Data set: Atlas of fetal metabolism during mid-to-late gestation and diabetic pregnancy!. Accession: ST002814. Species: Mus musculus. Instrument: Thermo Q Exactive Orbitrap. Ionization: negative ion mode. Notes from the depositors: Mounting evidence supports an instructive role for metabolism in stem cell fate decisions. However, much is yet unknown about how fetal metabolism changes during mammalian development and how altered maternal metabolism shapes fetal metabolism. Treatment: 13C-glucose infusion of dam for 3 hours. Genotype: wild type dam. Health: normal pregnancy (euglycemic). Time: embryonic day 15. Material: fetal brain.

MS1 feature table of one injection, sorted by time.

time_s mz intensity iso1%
1380 133.0642 1.9e4 -
1380 166.0288 1.8e4 -
1380 248.1645 1.8e4 -
1380 336.3259 1.3e4 -
1380 278.1862 1.3e4 -
1380 329.2868 1.3e4 -
1384 411.0880 7.1e4 20
1384 248.9722 4.8e4 -
1384 205.1584 4.0e4 -
1384 184.9315 3.2e4 -
1384 233.1898 2.7e4 -
1384 158.9101 2.7e4 -
1384 167.1174 2.6e4 -
1384 94.9682 2.6e4 -
1384 160.9100 2.6e4 -
1384 123.9005 2.4e4 -
1384 105.9343 2.3e4 -
1384 484.8774 2.0e4 -
1384 192.0214 1.8e4 -
1384 313.9298 1.4e4 -
1387 191.0182 7.1e4 -
1387 343.0620 4.1e4 -
1387 182.9312 4.0e4 -
1387 163.1111 2.6e4 -
1387 193.0249 1.9e4 -
1387 166.0455 1.4e4 -
1387 183.0799 1.3e4 -
1391 183.0285 8.2e4 -
1391 182.9289 3.9e4 -
1394 120.0438 3.1e4 -
1398 358.8789 2.5e4 -
1405 182.9904 9.8e4 -
1405 114.9347 5.0e4 -
1408 96.9832 2.4e4 -
1408 167.0522 1.8e4 -
1408 94.9758 1.6e4 -
1412 182.8980 7.3e4 -
1412 336.8970 7.0e4 24
1412 335.9007 2.0e4 -
1412 200.9104 1.4e4 -
1412 141.0904 1.3e4 -
1416 139.9365 4.7e4 -
1419 184.9366 7.0e4 -
1419 184.9880 3.5e4 -
1419 124.0057 2.3e4 -
1419 94.9759 1.8e4 -
1423 136.9468 3.0e4 -
1423 186.9320 2.6e4 -
1423 83.0235 1.3e4 -
1426 396.0240 4.1e4 -
1430 398.0193 2.0e4 -
1430 141.9361 1.3e4 -
1430 439.8736 1.3e4 -
1434 182.8963 7.9e4 -
1434 166.0600 1.5e4 -
1437 182.9455 3.8e4 -
1437 182.9791 3.6e4 -
1437 116.9328 2.1e4 -
1437 374.0422 1.4e4 -
1437 184.9423 1.3e4 -
1441 259.9197 2.6e4 -
1441 109.9403 1.4e4 -
1445 182.9547 9.7e4 -
1445 184.9510 3.2e4 -
1445 94.9690 2.6e4 -
1445 166.0301 2.2e4 -
1445 248.5805 1.3e4 -
1448 182.9871 9.4e4 -
1448 184.9326 3.4e4 -
1452 167.0520 1.7e4 -
1459 182.9284 3.3e4 -
1459 184.8921 2.9e4 -
1459 94.9543 2.1e4 -
1459 379.9074 2.0e4 -
1459 77.0129 1.6e4 -
1463 380.9040 3.4e4 -
1466 182.9949 3.2e4 -
1473 182.8984 8.5e4 -
1473 278.9273 1.4e4 -
1477 184.8945 2.7e4 -
1477 440.8703 2.2e4 -
1477 94.9550 1.7e4 -
1477 165.9975 1.5e4 -
1481 184.9298 2.6e4 -
1481 480.8627 1.3e4 -
1484 184.9865 4.2e4 -
1484 166.0759 2.5e4 -
1488 182.9552 9.4e4 -
1488 169.0856 1.5e4 -
1492 182.9870 1.1e5 -
1492 216.9636 1.3e4 -
1495 182.9340 1.1e5 -
1495 183.0284 8.8e4 -
1495 166.0284 2.4e4 -
1495 241.9638 2.1e4 -
1495 167.0521 1.8e4 -
1499 184.9513 3.1e4 -
1513 182.9360 1.2e5 -
1513 184.9322 3.8e4 -
1513 94.9691 2.2e4 -
1513 166.0601 1.9e4 -
1520 166.1090 2.2e4 -
1524 301.9303 1.5e4 -
1528 166.0313 1.9e4 -
1528 94.9697 1.3e4 -
1535 182.9457 3.1e4 -
1539 167.0521 1.9e4 -
1542 106.0395 6.1e4 -
1549 184.9518 2.9e4 -
1549 182.9947 2.8e4 -
1549 166.0452 1.9e4 -
1549 182.9273 1.8e4 -
1553 182.8978 8.0e4 -
1553 167.0521 1.7e4 -
1560 185.0282 1.9e4 -
1577 182.9982 2.5e4 -
1577 166.0468 1.6e4 -
1581 182.9297 4.1e4 -
1581 184.9861 3.7e4 -
1585 182.9373 1.0e5 -
1585 167.0522 1.8e4 -
1592 166.0600 1.8e4 -
1595 182.9960 3.5e4 -
1599 183.0286 9.6e4 -
1599 182.9816 1.4e4 -
1602 182.9351 1.2e5 -
1602 182.9871 1.0e5 -
1602 166.0289 2.8e4 -
1606 184.9515 2.8e4 -
1606 166.0451 1.9e4 -
1613 166.0599 1.8e4 -
1627 182.9326 8.5e4 -
1627 184.9294 2.6e4 -
1637 182.9904 1.1e5 -
1637 182.9293 4.3e4 -
1644 166.0599 1.9e4 -
1648 182.8977 8.3e4 -
1648 184.9520 2.8e4 -
1648 167.0521 1.9e4 -
1662 182.9795 3.8e4 -
1665 116.9269 4.2e4 -
